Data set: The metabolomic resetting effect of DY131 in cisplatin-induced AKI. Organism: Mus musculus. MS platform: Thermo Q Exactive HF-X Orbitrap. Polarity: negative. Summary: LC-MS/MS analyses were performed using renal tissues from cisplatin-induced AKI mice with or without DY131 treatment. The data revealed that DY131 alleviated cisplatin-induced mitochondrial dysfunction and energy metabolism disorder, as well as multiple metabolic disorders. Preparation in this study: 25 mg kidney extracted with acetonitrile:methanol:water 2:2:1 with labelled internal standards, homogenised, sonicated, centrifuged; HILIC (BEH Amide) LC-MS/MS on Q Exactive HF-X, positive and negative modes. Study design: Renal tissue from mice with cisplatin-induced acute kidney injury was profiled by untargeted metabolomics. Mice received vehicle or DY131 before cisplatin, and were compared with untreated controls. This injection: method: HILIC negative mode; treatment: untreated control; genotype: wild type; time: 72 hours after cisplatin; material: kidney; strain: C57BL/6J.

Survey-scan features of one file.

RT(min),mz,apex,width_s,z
4.76,253.217,3.5e4,48,-
4.76,168.102,2.4e4,11,-
4.76,180.066,1.9e4,13,-
4.78,345.080,6.8e4,4,-
4.78,146.023,4.4e4,30,-
4.79,144.029,5.2e4,10,-
4.79,158.909,3.5e4,48,-
4.79,118.040,2.9e4,39,-
4.81,113.034,2.1e5,8,-
4.81,288.076,1.8e5,7,-
4.81,114.018,7.5e4,43,-
4.81,96.008,6.3e4,16,-
4.81,143.070,6.2e4,61,-
4.81,314.172,5.8e4,9,-
4.81,309.170,5.4e4,70,-
4.81,176.987,4.3e4,11,-
4.81,125.034,4.3e4,51,-
4.81,188.092,3.3e4,14,-
4.82,398.266,9.0e4,3,-
4.82,351.177,8.0e4,5,-
4.82,129.678,7.7e4,4,-
4.84,208.118,1.9e5,4,-
4.84,212.090,1.3e5,5,-
4.84,327.192,8.9e4,4,-
4.84,256.235,6.3e4,68,-
4.84,234.975,3.3e4,20,-
4.85,252.144,9.0e4,4,-
4.85,205.118,6.4e4,4,-
4.85,145.049,3.6e4,20,-
4.85,240.160,3.3e4,4,-
4.85,93.008,2.6e4,22,-
4.87,162.055,2.9e4,20,-
4.88,135.049,1.0e5,18,-
4.88,316.116,4.9e4,4,-
4.88,172.957,4.7e4,21,-
4.88,86.024,4.1e4,9,-
4.88,199.133,1.9e4,21,-
4.90,131.993,1.9e5,9,-
4.90,219.106,1.1e5,8,-
4.90,190.995,7.2e4,7,-
4.90,78.958,5.4e4,4,-
4.90,282.251,3.6e4,23,-
4.90,105.978,3.5e4,7,-
4.90,172.060,3.2e4,24,-
4.91,250.963,4.1e4,4,-
4.93,283.077,7.6e4,6,-
4.93,293.175,2.4e4,14,-
4.94,304.097,2.3e5,6,-
4.94,227.201,2.7e4,15,-
4.94,299.005,2.5e4,6,-
4.94,108.044,1.7e4,17,-
4.96,83.024,2.0e4,6,-
4.97,139.025,7.7e4,6,-
4.97,188.055,1.5e4,7,-
4.99,288.076,1.3e5,6,-
4.99,341.083,4.9e4,7,-
4.99,219.977,3.7e4,14,-
4.99,226.083,3.2e4,9,-
4.99,335.120,2.3e4,5,-
4.99,446.065,1.5e4,10,-
4.99,169.061,1.2e4,12,-
5.00,125.899,1.2e5,20,-
5.00,215.032,5.5e4,9,-
5.00,132.867,3.5e4,19,-
5.00,92.024,3.1e4,15,-
5.00,134.864,2.7e4,16,-
5.00,312.080,1.4e4,6,-
5.02,156.990,1.7e5,49,-
5.02,112.998,8.9e4,15,-
5.02,253.092,1.7e4,7,-
5.04,181.047,1.6e5,5,-
5.04,229.118,4.1e4,4,-
5.04,244.043,3.7e4,4,-
5.04,259.130,3.5e4,4,-
5.04,192.958,2.7e4,14,-
5.04,359.014,2.0e4,8,-
5.05,103.955,2.2e4,16,-
5.05,241.217,2.0e4,18,-
5.08,142.050,9.2e4,12,-
5.08,74.024,2.9e4,24,-
5.10,218.006,1.6e5,19,1
5.10,245.042,7.9e4,12,-
5.10,234.975,6.1e4,17,-
5.10,236.971,2.1e4,19,-
5.10,132.981,1.8e4,6,-
5.10,192.066,1.6e4,7,-
5.10,194.081,1.4e4,9,-
5.11,272.062,1.6e5,12,-
5.11,299.072,1.3e5,7,-
5.11,174.991,1.2e5,22,-
5.11,187.108,1.1e5,6,-
5.11,122.023,9.7e4,70,-
5.11,197.042,6.1e4,12,-
5.11,154.036,5.2e4,15,-
5.11,254.014,4.5e4,15,-
5.11,374.991,4.4e4,18,-
5.11,226.996,2.4e4,13,-
5.11,209.066,2.1e4,13,-
5.13,139.025,7.0e4,6,-
5.13,247.040,2.9e4,11,-
